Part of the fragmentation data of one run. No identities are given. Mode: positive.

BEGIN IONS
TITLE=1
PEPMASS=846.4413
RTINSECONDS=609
107.086 2
119.085 100
120.089 9
129.055 5
135.080 34
147.065 5
281.138 12
415.211 67
432.237 30
437.195 1
END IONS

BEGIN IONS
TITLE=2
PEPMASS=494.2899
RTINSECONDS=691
86.096 9
125.000 8
133.066 3
178.087 7
184.073 100
215.143 3
299.201 13
317.211 46
476.279 3
494.289 9
END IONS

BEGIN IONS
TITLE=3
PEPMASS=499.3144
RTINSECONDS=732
105.070 100
147.081 11
490.802 6
499.315 5
END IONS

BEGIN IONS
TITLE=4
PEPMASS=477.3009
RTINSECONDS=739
89.060 10
105.070 100
147.080 5
225.127 3
END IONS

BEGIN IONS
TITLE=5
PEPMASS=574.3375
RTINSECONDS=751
104.107 1
149.023 100
150.027 7
205.086 37
279.159 41
572.371 1
END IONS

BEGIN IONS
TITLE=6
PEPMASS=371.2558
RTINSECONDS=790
91.054 7
202.123 11
220.135 18
371.256 100
END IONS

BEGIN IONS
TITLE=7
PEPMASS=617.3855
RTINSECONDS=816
105.070 100
133.086 11
225.128 5
608.871 5
617.384 35
END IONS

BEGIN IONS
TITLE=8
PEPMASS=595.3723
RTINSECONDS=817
105.070 100
133.086 10
586.855 4
595.371 27
END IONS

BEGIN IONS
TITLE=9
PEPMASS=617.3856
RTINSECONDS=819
105.070 100
133.086 11
225.127 4
608.868 4
617.382 29
END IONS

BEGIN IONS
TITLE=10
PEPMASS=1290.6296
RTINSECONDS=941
637.305 100
654.331 23
659.286 4
972.981 3
1273.601 8
1290.627 35
END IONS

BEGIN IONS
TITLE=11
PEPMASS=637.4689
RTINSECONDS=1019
71.086 5
89.060 49
133.086 35
177.113 18
637.467 100
END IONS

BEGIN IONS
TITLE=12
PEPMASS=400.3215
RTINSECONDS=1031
83.087 4
91.055 100
95.086 5
282.280 50
END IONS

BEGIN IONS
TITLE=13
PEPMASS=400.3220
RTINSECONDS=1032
91.054 100
95.087 5
121.103 3
282.280 50
400.321 16
END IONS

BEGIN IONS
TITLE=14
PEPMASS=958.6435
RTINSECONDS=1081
215.143 9
223.053 10
271.206 15
279.114 20
335.178 19
453.123 10
509.186 32
565.248 10
621.310 100
958.644 8
END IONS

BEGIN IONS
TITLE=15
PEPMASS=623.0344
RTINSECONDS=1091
223.052 44
331.955 22
393.970 36
415.972 19
540.007 74
623.031 100
END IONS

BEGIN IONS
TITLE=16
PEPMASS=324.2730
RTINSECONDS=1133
94.066 5
108.081 16
127.046 12
324.271 100
END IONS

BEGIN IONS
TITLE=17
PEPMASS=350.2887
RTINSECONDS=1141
82.065 4
94.065 6
108.082 13
127.045 14
140.053 5
184.074 4
335.265 9
350.288 100
END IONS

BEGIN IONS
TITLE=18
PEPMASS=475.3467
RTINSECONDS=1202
136.954 15
150.970 26
152.950 13
193.017 100
209.012 21
211.027 16
249.080 34
267.090 19
283.085 14
475.345 82
END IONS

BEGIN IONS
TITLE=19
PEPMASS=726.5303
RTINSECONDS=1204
91.055 4
119.086 100
681.473 10
726.527 29
END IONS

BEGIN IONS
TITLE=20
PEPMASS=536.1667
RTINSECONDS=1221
73.047 33
147.066 51
149.045 39
221.085 13
281.051 100
299.062 64
326.966 12
503.108 28
519.138 18
536.165 16
END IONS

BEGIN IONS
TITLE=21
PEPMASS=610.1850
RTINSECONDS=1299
73.047 92
147.066 47
149.045 34
221.084 66
266.999 52
281.051 51
285.010 41
299.062 33
355.070 100
610.182 70
END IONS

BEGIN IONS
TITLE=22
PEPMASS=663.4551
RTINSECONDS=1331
327.079 4
383.141 22
439.204 69
495.266 100
551.330 15
607.390 23
663.453 94
END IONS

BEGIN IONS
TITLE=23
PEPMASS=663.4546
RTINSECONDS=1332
147.117 2
327.077 4
363.173 3
383.141 21
439.203 71
495.266 100
551.328 13
607.390 16
663.452 68
END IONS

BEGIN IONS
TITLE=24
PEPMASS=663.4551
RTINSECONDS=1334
147.118 2
327.078 4
363.173 3
383.141 22
439.204 70
495.266 100
551.329 13
607.391 17
663.453 71
END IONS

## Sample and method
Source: Mus musculus
MS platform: impact II
Preparation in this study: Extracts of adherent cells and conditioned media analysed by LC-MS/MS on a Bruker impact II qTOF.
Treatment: exposed to B. thailandensis
Strain: RAW264.7
Time: 24 h post exposure
Material: conditioned medium
Dose: MOI 20
Project: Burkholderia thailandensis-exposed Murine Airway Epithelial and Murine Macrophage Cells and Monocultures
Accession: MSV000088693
